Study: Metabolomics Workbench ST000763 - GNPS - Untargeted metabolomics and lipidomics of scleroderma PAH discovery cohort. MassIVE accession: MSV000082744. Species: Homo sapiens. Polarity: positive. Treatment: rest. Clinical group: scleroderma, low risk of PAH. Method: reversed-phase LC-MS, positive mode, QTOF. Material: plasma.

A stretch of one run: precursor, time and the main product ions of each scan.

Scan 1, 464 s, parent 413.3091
# m/z|RelativeIntensity
100.1123|128
101.1134|61
118.9226|22
162.9473|165
189.0143|24
222.0203|42
236.2372|62
264.2696|44
301.1390|86
312.1609|21
319.1949|29
320.1957|21
404.3072|303
413.3129|1000

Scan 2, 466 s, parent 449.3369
# m/z|RelativeIntensity
59.0619|688
419.3084|44
419.3359|89
419.8115|133
449.3369|1000

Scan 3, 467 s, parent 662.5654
# m/z|RelativeIntensity
135.1158|35
250.2480|32
262.2528|61
271.2402|47
289.2500|117
337.2759|96
339.2887|519
363.2893|378
365.3091|101
627.5355|557
627.5675|47
644.5979|163
645.5452|646
662.5742|1000

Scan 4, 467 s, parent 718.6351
# m/z|RelativeIntensity
83.0874|61
100.1128|279
184.0719|302
369.3441|51
577.5108|63
577.5393|25
603.5292|65
716.2668|42
718.6389|1000

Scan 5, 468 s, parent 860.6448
# m/z|RelativeIntensity
184.0733|334
677.5280|93
761.6307|99
801.6942|322
802.6277|203
802.6730|1000
809.6428|102
830.6310|276
850.6256|140
850.6759|279
860.6364|562
860.6549|311

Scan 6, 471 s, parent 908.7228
# m/z|RelativeIntensity
184.0740|92
490.3520|41
850.6653|1000
908.7175|143

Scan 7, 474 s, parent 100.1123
# m/z|RelativeIntensity
55.0575|1000
83.0876|745
100.1146|660

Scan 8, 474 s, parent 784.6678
# m/z|RelativeIntensity
184.0731|362
219.1752|79
236.2370|104
264.2687|97
586.5934|125
604.5996|452
622.6121|61
643.5965|99
766.6537|1000
784.6595|496

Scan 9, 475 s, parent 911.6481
# m/z|RelativeIntensity
184.0748|26
632.6439|11
792.5455|19
811.4849|26
812.4918|212
812.6760|13
824.6572|49
829.5368|13
838.7044|13
853.6474|26
853.6830|237
876.6703|10
911.6502|1000

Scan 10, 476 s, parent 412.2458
# m/z|RelativeIntensity
83.0884|137
100.1134|881
412.2486|1000

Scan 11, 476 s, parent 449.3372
# m/z|RelativeIntensity
59.0631|489
59.0692|132
84.0782|143
350.3414|292
411.3183|126
420.3223|234
449.3395|1000

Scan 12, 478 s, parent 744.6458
# m/z|RelativeIntensity
100.1130|148
184.0724|520
339.2900|154
353.3024|67
406.3069|29
424.7947|22
551.5099|25
603.5140|70
603.5400|256
603.5918|35
643.5377|60
709.5139|28
726.6239|57
744.6462|1000

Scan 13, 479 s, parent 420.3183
# m/z|RelativeIntensity
100.1106|27
162.9467|259
180.9596|37
224.9539|41
250.2527|65
251.1610|86
264.2666|66
266.9612|45
313.0102|176
321.1950|171
325.0425|290
343.0427|50
411.3148|401
420.3215|1000

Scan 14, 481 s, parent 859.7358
# m/z|RelativeIntensity
184.0729|233
794.5710|42
801.6823|1000

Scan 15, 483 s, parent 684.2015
# m/z|RelativeIntensity
207.0360|34
221.0830|92
281.0512|59
341.0208|165
355.0688|180
400.9848|38
429.0880|415
684.2070|1000

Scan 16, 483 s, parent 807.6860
# m/z|RelativeIntensity
184.0728|85
185.0770|20
594.6010|13
624.5039|31
624.5673|31
624.6298|40
643.5201|25
643.5505|10
666.6118|14
747.5071|18
748.4860|30
748.5580|65
748.6129|147
807.6836|1000

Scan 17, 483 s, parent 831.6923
# m/z|RelativeIntensity
184.0737|142
185.0748|13
651.6506|53
668.5843|6
668.6549|26
669.6583|95
771.4700|10
775.5396|14
813.6969|9
823.6818|7
824.6555|7
825.6699|9
831.6909|1000

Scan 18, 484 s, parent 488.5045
# m/z|RelativeIntensity
74.1021|69
89.0608|114
100.1146|107
107.0759|83
147.0745|65
209.1188|116
359.2051|305
427.8328|333
428.3247|333
458.3338|57
471.3203|117
471.3461|350
471.4752|524
488.5097|1000

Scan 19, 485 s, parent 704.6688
# m/z|RelativeIntensity
59.0628|112
184.0721|52
185.0768|8
262.2578|7
628.6028|39
646.5977|10
702.4129|9
704.6664|1000

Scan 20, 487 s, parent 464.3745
# m/z|RelativeIntensity
74.0967|704
252.1410|167
343.0339|730
365.2183|100
429.0842|761
431.0737|327
447.1043|222
447.1377|1000

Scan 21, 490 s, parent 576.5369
# m/z|RelativeIntensity
107.0915|59
133.0873|33
187.1488|77
217.1978|42
277.2137|118
339.3028|26
559.3855|368
559.4847|67
576.5432|1000

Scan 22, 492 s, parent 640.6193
# m/z|RelativeIntensity
254.2492|45
264.2786|20
282.2817|54
300.2979|22
339.2906|23
340.2974|74
604.5896|31
605.5270|37
622.6136|492
640.6227|1000

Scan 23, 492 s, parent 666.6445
# m/z|RelativeIntensity
59.0634|25
264.2692|34
282.2775|31
300.2897|27
337.2766|126
339.2876|21
369.3387|145
618.6054|20
630.5992|27
630.6321|54
631.5590|189
648.6259|269
649.5778|38
666.6415|1000

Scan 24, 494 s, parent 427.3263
# m/z|RelativeIntensity
59.0635|27
88.1144|26
100.1113|63
162.9437|235
185.1155|29
222.0221|144
264.2670|182
308.2132|62
340.1834|26
418.3254|575
427.3250|1000

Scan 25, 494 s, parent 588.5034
# m/z|RelativeIntensity
229.1925|57
369.3520|1000

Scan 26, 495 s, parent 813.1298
# m/z|RelativeIntensity
184.0726|368
264.2728|193
282.2780|46
632.6477|325
787.5929|76
788.6429|172
794.6858|1000
809.5450|135

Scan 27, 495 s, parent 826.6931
# m/z|RelativeIntensity
184.0734|537
654.6119|112
778.6106|238
815.7010|1000

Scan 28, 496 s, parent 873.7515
# m/z|RelativeIntensity
184.0730|165
815.7009|1000
873.7516|150

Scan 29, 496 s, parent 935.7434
# m/z|RelativeIntensity
184.0705|59
837.6773|168
876.6881|120
877.6885|1000
935.7477|262

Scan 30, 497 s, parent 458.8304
# m/z|RelativeIntensity
88.1098|47
343.1978|811
428.3376|52
428.8284|129
458.8266|1000
